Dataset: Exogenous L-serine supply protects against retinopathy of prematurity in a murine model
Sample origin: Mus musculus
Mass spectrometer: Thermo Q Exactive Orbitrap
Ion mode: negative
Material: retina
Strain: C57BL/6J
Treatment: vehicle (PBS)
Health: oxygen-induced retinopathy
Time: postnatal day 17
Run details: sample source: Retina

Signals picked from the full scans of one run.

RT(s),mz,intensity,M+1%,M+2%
765,129.0178,7.3e4,-,-
765,112.0390,5.9e4,-,-
765,337.0529,4.6e4,-,-
765,312.8897,4.4e4,-,-
765,172.9564,4.4e4,-,-
765,176.9418,2.9e4,-,-
765,330.9002,2.1e4,-,-
765,235.9119,2.0e4,-,-
765,439.0844,2.0e4,-,-
765,139.0055,1.8e4,-,-
765,133.0405,1.6e4,-,-
765,253.9225,1.5e4,-,-
765,145.0126,1.5e4,-,-
765,162.9559,1.4e4,-,-
765,137.9390,1.4e4,-,-
765,78.3921,1.3e4,-,-
765,99.0073,1.3e4,-,-
765,88.4975,1.2e4,-,-
766,88.9867,9.9e4,-,-
766,190.0341,5.3e4,-,-
766,332.0197,3.9e4,-,-
766,154.9458,2.6e4,-,-
766,236.9865,2.4e4,-,-
766,313.0026,2.2e4,-,-
766,137.9851,2.0e4,-,-
766,84.0078,1.5e4,-,-
766,403.1457,1.4e4,-,-
766,175.0232,1.2e4,-,-
766,94.9628,1.2e4,-,-
768,262.9617,4.4e4,-,-
768,247.0558,3.1e4,-,-
768,243.0609,2.6e4,-,-
768,416.9648,2.6e4,-,-
768,336.9985,2.5e4,-,-
768,261.0715,2.4e4,-,-
768,229.0452,2.2e4,-,-
769,96.9411,6.2e4,-,-
769,145.0504,4.6e4,-,-
769,236.0220,4.3e4,-,-
769,131.0348,4.2e4,-,-
769,439.0746,3.9e4,-,-
769,121.0505,3.2e4,-,-
769,130.0396,2.8e4,-,-
769,373.0640,2.8e4,-,-
769,133.0504,2.6e4,-,-
769,325.0333,2.6e4,-,-
769,92.0242,2.6e4,-,-
769,205.0339,2.6e4,-,-
769,163.0609,2.6e4,-,-
769,122.0345,2.5e4,-,-
769,157.0504,2.4e4,-,-
769,136.0501,2.4e4,-,-
769,90.0085,2.3e4,-,-
769,110.0345,2.1e4,-,-
769,187.1072,2.1e4,-,-
769,171.0662,2.1e4,-,-
769,337.0434,2.0e4,-,-
769,118.0396,2.0e4,-,-
769,159.0660,1.9e4,-,-
769,82.0397,1.9e4,-,-
769,108.0189,1.8e4,-,-
769,186.0770,1.8e4,-,-
769,134.0344,1.8e4,-,-
769,150.0657,1.7e4,-,-
769,123.0549,1.5e4,-,-
770,252.9134,8.8e4,-,-
770,175.9354,3.8e4,-,-
770,239.0151,2.6e4,-,-
770,270.9241,2.4e4,-,-
770,307.1133,2.3e4,-,-
770,348.9011,2.0e4,-,-
770,154.0259,1.7e4,-,-
770,312.0241,1.4e4,-,-
770,314.8694,1.3e4,-,-
771,282.9517,6.5e4,-,-
771,236.8918,5.3e4,-,-
771,116.0450,3.5e4,-,-
771,156.9252,3.4e4,-,-
771,137.0390,3.2e4,-,-
771,198.8635,2.7e4,-,-
771,272.9132,2.7e4,-,-
771,257.0767,2.2e4,-,-
771,216.9175,1.9e4,-,-
771,84.7731,1.6e4,-,-
771,243.0166,1.6e4,-,-
771,332.8797,1.3e4,-,-
773,588.0736,8.1e4,17,-
773,543.0193,3.6e4,-,-
773,288.9858,2.1e4,-,-
773,152.9942,1.2e4,-,-
773,78.3919,1.2e4,-,-
774,293.5326,2.0e4,-,-
774,312.0147,1.8e4,-,-
774,187.8894,1.5e4,-,-
774,214.1036,1.4e4,-,-
776,118.9405,6.4e4,-,-
776,236.8822,3.8e4,-,-
776,460.0167,3.4e4,-,-
776,232.8820,3.1e4,-,-
776,212.8333,2.8e4,-,-
776,185.8912,2.2e4,-,-
776,152.9160,2.2e4,-,-
776,88.4980,1.4e4,-,-
776,330.8405,1.4e4,-,-
776,218.9037,1.2e4,-,-
777,176.9153,9.0e4,-,-
777,195.9253,8.2e4,-,-
777,334.1243,5.6e4,14,-
777,254.8929,2.8e4,-,-
777,134.9144,1.7e4,-,-
777,259.8382,1.6e4,-,-
778,505.9869,9.5e4,-,-
778,194.9746,4.1e4,-,-
778,194.8755,2.7e4,-,-
778,239.1136,2.1e4,-,-
778,100.9587,1.3e4,-,-
780,196.8838,1.8e4,-,-
781,282.9517,6.6e4,-,-
781,344.0279,6.2e4,-,-
781,252.9412,2.6e4,-,-
781,270.9240,2.5e4,-,-
781,259.9598,1.8e4,-,-
781,432.0914,1.4e4,-,-
782,439.0747,5.7e4,-,-
782,228.0498,3.8e4,-,-
782,158.1170,3.4e4,-,-
782,139.9812,2.3e4,-,-
782,228.9197,2.3e4,-,-
782,237.9779,2.0e4,-,-
782,338.0649,1.4e4,-,-
782,186.9632,1.3e4,-,-
784,184.9841,1.0e5,5,-
784,246.0605,8.0e4,9,-
784,288.9483,4.4e4,-,-
784,349.0527,2.6e4,-,-
784,210.9708,1.5e4,-,-
784,145.0504,1.5e4,-,-
784,131.0347,1.4e4,-,-
784,171.9089,1.3e4,-,-
784,270.9379,1.2e4,-,-
785,217.9877,9.3e4,-,-
785,219.9767,5.0e4,-,-
785,297.9541,4.4e4,-,-
785,176.9344,4.3e4,-,-
785,303.0116,3.4e4,-,-
785,260.0245,3.0e4,-,-
785,254.9898,2.5e4,-,-
785,161.9922,1.8e4,-,-
785,80.9620,1.7e4,-,-
785,336.9986,1.6e4,-,-
785,482.1264,1.6e4,-,-
785,227.1022,1.6e4,-,-
787,340.9963,3.6e4,-,-
787,141.0073,1.6e4,-,-
788,192.5114,6.3e4,12,-
788,175.9970,3.4e4,-,-
788,402.0093,3.2e4,-,-
788,309.5048,1.9e4,-,-
788,232.9510,1.4e4,-,-
788,306.0452,1.3e4,-,-
789,315.1062,6.5e4,-,-
789,272.0641,2.4e4,-,-
789,94.9622,1.9e4,-,-
789,113.0341,1.6e4,-,-
790,229.0452,7.8e4,6,-
790,387.1162,5.9e4,16,-
790,742.0662,4.7e4,29,-
790,140.0409,2.6e4,-,-
790,78.9707,1.9e4,-,-
790,279.9435,1.8e4,-,-
790,182.0113,1.6e4,-,-
792,109.0393,3.2e4,-,-
792,131.0347,1.9e4,-,-
792,145.0505,1.6e4,-,-
792,91.0288,1.4e4,-,-
792,163.0610,1.4e4,-,-
793,270.0277,3.7e4,-,-
795,161.0439,2.1e4,-,-
795,174.0392,1.8e4,-,-
795,431.1024,1.2e4,-,-
796,280.1025,6.7e4,-,-
796,266.0327,5.1e4,-,-
796,135.0283,3.0e4,-,-
796,259.9693,2.7e4,-,-
796,439.0748,2.1e4,-,-
796,378.0793,1.4e4,-,-
797,244.0449,7.6e4,9,-
797,147.0283,6.9e4,-,-
797,310.0225,6.9e4,-,-
797,94.9963,1.7e4,-,-
797,179.0545,1.4e4,-,-
797,226.0343,1.3e4,-,-
799,205.8311,2.8e4,20,-
800,293.0437,4.0e4,17,-
800,453.0029,3.4e4,-,-
800,134.0161,3.2e4,-,-
800,183.9984,2.4e4,-,-
800,643.1150,1.3e4,-,-
801,203.8329,3.0e4,-,-
801,523.0458,2.5e4,-,-
801,236.9866,2.3e4,-,-
801,304.0596,2.1e4,-,-
801,133.9902,1.9e4,-,-
801,121.0280,1.8e4,-,-
801,306.0752,1.7e4,-,-
801,149.0076,1.3e4,-,-
801,140.9814,1.3e4,-,-
803,298.0225,8.7e4,-,-
803,209.0288,6.8e4,-,-
803,189.0390,3.2e4,-,-
803,112.0390,2.8e4,-,-
803,447.0612,1.7e4,-,-
803,523.0570,1.5e4,-,-
803,272.0877,1.4e4,-,-
804,254.9120,4.7e4,-,-
804,275.0162,3.3e4,-,-
804,139.0056,1.5e4,-,-
805,196.8933,2.7e4,-,-
805,316.0330,2.6e4,-,-
805,236.9013,2.6e4,-,-
805,301.5298,2.5e4,-,-
805,252.9134,2.2e4,-,-
805,235.0446,1.9e4,-,-
805,314.8787,1.7e4,-,-
807,174.9360,6.9e4,-,-
807,270.9241,1.9e4,-,-
807,116.0703,1.8e4,-,-
807,442.0507,1.8e4,28,-
807,195.9043,1.5e4,-,-
807,273.0005,1.3e4,-,-
808,289.1141,1.0e5,11,-
808,314.0174,1.0e5,7,-
808,234.9123,9.6e4,-,-
808,252.9229,7.1e4,-,-
808,154.9458,5.5e4,-,-
808,312.8897,3.1e4,19,-
808,265.1467,2.4e4,-,-
808,226.9405,2.2e4,-,-
808,330.9001,1.9e4,16,-
808,94.9959,1.9e4,-,-
808,313.0027,1.8e4,-,-
808,298.1550,1.6e4,-,-
808,271.1036,1.5e4,-,-
808,82.9528,1.3e4,-,-
808,216.9270,1.3e4,-,-
808,163.0233,1.2e4,-,-
809,126.9035,5.4e4,-,-
809,116.9815,5.1e4,-,-
809,302.0504,3.2e4,-,-
809,132.0552,2.6e4,-,-
809,145.0504,1.9e4,-,-
809,350.1015,1.7e4,-,-
809,485.1323,1.5e4,-,-
809,190.0164,1.4e4,-,-
809,187.0233,1.4e4,-,-
809,368.0214,1.2e4,-,-
810,126.0017,1.5e4,-,-
812,146.0443,7.3e4,-,-
812,295.9651,3.2e4,-,-
813,132.0287,1.0e5,-,-
813,280.0344,7.6e4,-,-
813,195.0495,5.6e4,-,-
813,118.0495,2.4e4,-,-
813,323.0765,2.3e4,-,-
813,255.0738,2.1e4,-,-
813,311.0001,1.2e4,-,-
815,248.0221,7.5e4,10,-
815,204.0321,6.0e4,-,-
815,363.0335,1.5e4,-,-
816,122.9838,9.3e4,-,-
816,95.9604,8.2e4,-,-
816,131.0348,1.6e4,-,-
818,87.0075,6.8e4,-,-
818,94.9963,1.4e4,-,-
818,78.9453,1.4e4,-,-
818,96.9512,1.3e4,-,-
819,152.0103,6.7e4,-,-
819,128.9660,1.5e4,-,-
820,794.2093,8.5e4,31,9
820,272.0876,4.6e4,-,-
820,306.0754,4.0e4,-,-
820,554.1214,3.9e4,20,-
820,304.0596,3.3e4,-,-
820,244.9511,2.9e4,-,-
820,120.0188,2.3e4,-,-
820,338.0473,2.1e4,-,-
820,610.8674,1.8e4,-,-
820,96.9507,1.6e4,-,-
820,78.9448,1.6e4,-,-
820,252.0293,1.2e4,-,-
822,166.9736,1.0e5,-,-
822,633.1252,3.9e4,31,-
822,245.0612,3.2e4,-,-
822,168.0416,2.5e4,-,-
822,204.9988,2.1e4,-,-
822,611.4142,1.6e4,-,-
822,110.9859,1.5e4,-,-
822,304.0774,1.2e4,-,-
823,111.0284,1.5e4,-,-
825,235.0122,1.8e4,-,-
825,396.5999,1.4e4,-,-
825,99.0073,1.2e4,-,-
825,362.1209,1.2e4,-,-
826,367.1038,9.4e4,13,-
826,379.0677,4.0e4,-,-
826,141.0178,1.6e4,-,-
826,378.0713,1.2e4,-,-
827,277.0317,9.4e4,5,-
827,154.0607,8.3e4,8,-
827,147.0283,8.1e4,6,-
827,294.9920,7.2e4,-,-
827,361.0058,5.1e4,9,-
827,359.1182,4.3e4,-,-
827,201.0366,3.6e4,-,-
827,125.0229,3.1e4,-,-
827,283.0285,2.7e4,-,-
827,217.9877,2.6e4,-,-
827,163.0719,2.3e4,-,-
827,366.1076,2.2e4,-,-
827,154.9970,2.0e4,-,-
827,278.9801,1.9e4,-,-
827,530.1712,1.9e4,-,-
827,320.0738,1.7e4,-,-
829,190.9715,8.7e4,8,-
829,191.0671,8.3e4,-,-
829,132.0287,3.7e4,-,-
829,221.0108,2.7e4,-,-
829,293.9958,1.9e4,-,-
829,179.0122,1.6e4,-,-
829,299.0136,1.6e4,-,-
829,625.0818,1.5e4,-,-
829,181.1083,1.4e4,-,-
829,194.9448,1.3e4,-,-
829,176.9345,1.3e4,-,-
829,226.0951,1.3e4,-,-
829,360.0095,1.2e4,-,-
830,174.0110,1.2e4,-,-
832,94.9960,2.1e4,-,-
832,237.0060,1.5e4,-,-
834,117.0179,5.9e4,-,-
834,266.0868,5.7e4,12,-
834,404.1294,2.3e4,-,-
834,319.0357,1.4e4,-,-
834,364.0635,1.3e4,-,-
837,358.0532,1.5e4,-,-
839,274.1397,1.5e4,-,-
839,376.0984,1.4e4,-,-
839,295.9651,1.2e4,-,-
840,236.9013,1.2e4,-,-
840,110.9864,1.2e4,-,-
841,422.0861,3.4e4,20,-
843,134.0457,4.5e4,-,-
843,260.1239,2.7e4,-,-
844,427.0522,4.0e4,-,-
844,503.1602,1.6e4,26,-
844,130.0494,1.4e4,-,-
844,341.1077,1.3e4,-,-
845,191.0666,7.2e4,-,-
845,146.0443,4.5e4,-,-
845,218.0291,1.4e4,-,-
849,203.0183,1.3e4,-,-
850,328.0450,6.3e4,16,-
850,140.0103,6.1e4,-,-
850,94.9627,2.1e4,-,-
852,216.9270,1.2e4,-,-
853,191.0648,3.8e4,-,-
853,254.9120,1.7e4,-,-
854,126.9035,7.7e4,-,-
854,252.9229,6.3e4,-,-
854,274.1397,5.8e4,16,-
854,118.9168,2.5e4,-,-
854,118.0495,1.9e4,-,-
854,196.9272,1.4e4,-,-
854,320.9769,1.3e4,-,-
857,87.0075,5.6e4,-,-
857,107.0430,2.0e4,-,-
857,123.0549,1.4e4,-,-
858,432.1245,8.5e4,15,-
858,740.1854,6.8e4,28,-
858,109.0393,5.9e4,-,-
858,163.0610,3.0e4,-,-
858,369.5887,2.4e4,-,-
858,81.0445,2.0e4,-,-
858,110.0346,1.5e4,-,-
858,150.0657,1.4e4,-,-
858,82.0285,1.4e4,-,-
858,82.0397,1.3e4,-,-
858,108.0189,1.2e4,-,-
860,265.1468,3.8e4,-,-
860,190.9693,3.4e4,-,-
860,344.0280,1.3e4,-,-
861,83.0238,6.9e4,-,-
861,80.9639,3.0e4,-,-
861,94.9956,1.9e4,-,-
861,497.0639,1.8e4,-,-
867,234.9123,7.8e4,-,-
868,190.9710,3.4e4,-,-
868,94.9627,2.3e4,-,-
869,239.1136,2.2e4,-,-
869,171.0662,1.9e4,-,-
